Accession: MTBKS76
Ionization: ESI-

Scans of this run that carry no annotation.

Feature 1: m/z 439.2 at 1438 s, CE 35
218.9 <176>, 393.0 <1000>, 394.1 <151>

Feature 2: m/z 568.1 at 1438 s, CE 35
207.0 <182>, 304.1 <184>, 347.3 <80>, 347.9 <1000>, 483.8 <36>, 500.8 <40>, 520.5 <86>, 521.3 <48>, 522.0 <37>, 522.9 <95>, 548.9 <37>

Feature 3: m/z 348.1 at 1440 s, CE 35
206.9 <1000>, 208.1 <40>, 279.0 <31>, 290.8 <278>, 304.0 <950>, 305.0 <60>

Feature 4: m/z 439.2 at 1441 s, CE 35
219.0 <197>, 393.0 <1000>, 394.0 <162>

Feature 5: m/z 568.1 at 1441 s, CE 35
207.0 <152>, 218.9 <45>, 304.1 <132>, 348.0 <1000>, 348.9 <65>, 430.8 <35>, 484.7 <34>, 498.3 <35>, 500.7 <64>, 520.6 <33>, 522.0 <88>, 523.2 <44>

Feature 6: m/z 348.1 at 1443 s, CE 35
207.0 <989>, 208.0 <42>, 290.9 <264>, 304.0 <1000>, 305.0 <64>

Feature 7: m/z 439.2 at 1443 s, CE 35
218.8 <273>, 393.0 <1000>, 394.1 <170>

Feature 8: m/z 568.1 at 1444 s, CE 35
207.1 <232>, 219.0 <44>, 304.1 <115>, 347.9 <1000>, 349.2 <35>, 485.0 <64>, 498.6 <42>, 499.6 <39>, 500.6 <35>, 508.9 <43>, 520.1 <33>, 521.0 <34>, 521.8 <71>, 523.0 <35>, 544.9 <31>

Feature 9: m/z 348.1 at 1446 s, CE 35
207.0 <1000>, 208.1 <38>, 291.0 <280>, 304.0 <997>, 305.1 <53>

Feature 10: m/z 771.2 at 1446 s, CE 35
301.1 <37>, 463.0 <45>, 609.0 <1000>, 610.1 <326>

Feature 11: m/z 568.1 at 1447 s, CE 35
207.0 <299>, 219.1 <43>, 304.2 <192>, 347.8 <1000>, 500.7 <53>, 508.9 <37>, 510.9 <36>, 520.6 <57>, 521.6 <95>, 523.1 <96>, 549.2 <30>, 550.9 <30>

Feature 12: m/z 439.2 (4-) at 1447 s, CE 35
161.0 <38>, 219.0 <606>, 220.0 <31>, 286.9 <48>, 354.9 <47>, 370.1 <75>, 393.0 <1000>, 394.1 <179>, 419.3 <62>

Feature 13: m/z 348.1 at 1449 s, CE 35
207.0 <941>, 290.9 <278>, 304.0 <1000>, 305.0 <53>

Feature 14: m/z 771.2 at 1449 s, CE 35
462.9 <42>, 609.0 <1000>, 610.0 <270>

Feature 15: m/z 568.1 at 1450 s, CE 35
207.0 <234>, 304.1 <285>, 314.0 <45>, 347.8 <1000>, 349.0 <41>, 500.8 <57>, 520.6 <36>, 521.8 <55>

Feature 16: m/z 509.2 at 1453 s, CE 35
463.1 <1000>, 464.2 <210>

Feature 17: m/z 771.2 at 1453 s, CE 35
463.0 <36>, 609.0 <1000>, 610.2 <285>, 702.3 <38>

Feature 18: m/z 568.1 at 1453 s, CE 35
207.1 <132>, 304.0 <170>, 347.9 <1000>, 348.8 <40>, 500.6 <60>, 509.1 <38>, 511.0 <82>, 520.6 <37>, 521.8 <100>, 523.1 <73>, 532.9 <32>

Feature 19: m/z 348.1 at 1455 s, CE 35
207.0 <966>, 208.1 <43>, 290.9 <259>, 304.0 <1000>, 305.1 <52>

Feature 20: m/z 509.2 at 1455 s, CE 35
463.1 <1000>, 464.0 <266>

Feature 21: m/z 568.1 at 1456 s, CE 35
207.1 <182>, 304.1 <176>, 347.9 <1000>, 348.8 <54>, 500.7 <64>, 508.9 <38>, 521.0 <84>, 521.8 <55>, 522.7 <70>

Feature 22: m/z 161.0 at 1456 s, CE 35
85.0 <25>, 88.9 <79>, 101.0 <53>, 113.0 <122>, 115.0 <216>, 115.9 <112>, 117.0 <120>, 117.9 <35>, 125.0 <609>, 126.9 <57>, 130.9 <281>, 135.4 <45>, 143.0 <112>, 161.0 <1000>

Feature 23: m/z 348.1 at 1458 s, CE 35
207.0 <1000>, 208.0 <36>, 278.9 <30>, 290.8 <270>, 304.0 <977>, 305.0 <56>

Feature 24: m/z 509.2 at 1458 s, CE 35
463.1 <1000>, 464.1 <236>

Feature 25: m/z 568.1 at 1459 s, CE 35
207.1 <187>, 208.1 <31>, 218.9 <69>, 304.0 <143>, 347.8 <1000>, 348.8 <44>, 483.8 <45>, 500.4 <52>, 520.8 <67>, 522.0 <43>, 522.8 <81>

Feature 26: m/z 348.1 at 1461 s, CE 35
207.0 <984>, 208.1 <43>, 278.8 <41>, 290.8 <307>, 304.0 <1000>, 305.0 <61>

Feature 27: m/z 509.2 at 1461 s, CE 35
463.1 <1000>, 464.1 <208>

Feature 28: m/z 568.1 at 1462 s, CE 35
207.1 <123>, 304.1 <232>, 347.0 <32>, 347.8 <1000>, 349.1 <38>, 432.9 <36>, 484.7 <34>, 498.6 <51>, 500.6 <53>, 520.7 <167>, 521.7 <146>, 522.3 <30>, 523.0 <34>, 524.0 <47>

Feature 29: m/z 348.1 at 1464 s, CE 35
207.0 <992>, 208.1 <31>, 290.9 <283>, 304.0 <1000>, 305.1 <40>

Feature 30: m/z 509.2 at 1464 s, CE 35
463.1 <1000>, 464.1 <264>

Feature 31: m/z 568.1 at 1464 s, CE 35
206.9 <280>, 219.0 <53>, 304.0 <107>, 347.8 <1000>, 488.7 <45>, 498.7 <48>, 499.8 <40>, 500.9 <35>, 508.8 <35>, 520.7 <100>, 521.7 <100>, 522.8 <67>, 523.6 <62>

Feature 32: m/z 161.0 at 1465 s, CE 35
73.0 <16>, 80.9 <17>, 89.0 <51>, 90.2 <22>, 92.9 <18>, 98.0 <21>, 101.0 <25>, 112.9 <56>, 116.8 <21>, 118.0 <33>, 125.0 <529>, 129.9 <46>, 131.0 <111>, 142.9 <90>, 161.0 <1000>

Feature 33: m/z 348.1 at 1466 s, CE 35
207.0 <1000>, 290.9 <303>, 304.0 <995>, 305.1 <55>

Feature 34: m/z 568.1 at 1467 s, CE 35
207.1 <194>, 219.0 <49>, 304.1 <139>, 347.8 <1000>, 500.8 <45>, 520.9 <51>, 521.9 <107>, 523.1 <102>

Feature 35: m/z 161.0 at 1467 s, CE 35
86.9 <69>, 96.9 <57>, 113.1 <59>, 114.7 <39>, 115.8 <71>, 116.9 <91>, 125.0 <567>, 126.8 <35>, 129.9 <70>, 145.2 <74>, 160.9 <1000>

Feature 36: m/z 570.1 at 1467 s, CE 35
207.0 <200>, 304.0 <132>, 305.0 <44>, 347.8 <1000>, 349.0 <266>, 350.0 <115>, 416.2 <44>, 480.9 <74>, 500.9 <39>, 511.0 <54>, 522.5 <61>, 523.8 <100>, 524.6 <46>

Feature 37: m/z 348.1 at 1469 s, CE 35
207.0 <982>, 208.1 <34>, 278.9 <31>, 290.9 <272>, 304.0 <1000>, 305.0 <55>

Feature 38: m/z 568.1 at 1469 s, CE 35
207.0 <225>, 218.9 <89>, 304.1 <107>, 347.8 <1000>, 348.9 <68>, 415.8 <31>, 498.5 <40>, 521.6 <115>, 522.7 <75>, 523.3 <47>

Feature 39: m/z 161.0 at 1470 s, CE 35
59.0 <16>, 72.9 <27>, 81.1 <16>, 83.0 <16>, 85.2 <29>, 88.9 <15>, 92.7 <20>, 97.0 <42>, 101.0 <68>, 113.0 <187>, 114.8 <14>, 116.1 <51>, 116.8 <35>, 125.0 <425>, 131.0 <205>, 142.9 <67>, 161.0 <1000>

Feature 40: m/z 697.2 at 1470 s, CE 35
304.1 <186>, 329.9 <76>, 345.0 <72>, 347.8 <484>, 349.2 <77>, 388.1 <60>, 454.7 <81>, 460.4 <91>, 474.2 <67>, 494.2 <231>, 512.3 <72>, 521.2 <89>, 523.2 <80>, 538.0 <470>, 560.5 <60>, 575.2 <84>, 581.9 <108>, 591.8 <68>, 593.0 <974>, 593.9 <289>, 599.4 <1000>, 600.4 <300>, 601.5 <249>, 618.9 <387>, 628.5 <250>, 638.3 <128>, 640.7 <428>, 648.9 <195>, 650.1 <653>, 651.0 <388>, 652.0 <121>, 653.1 <462>, 654.2 <109>, 661.2 <58>, 679.1 <646>, 696.9 <99>
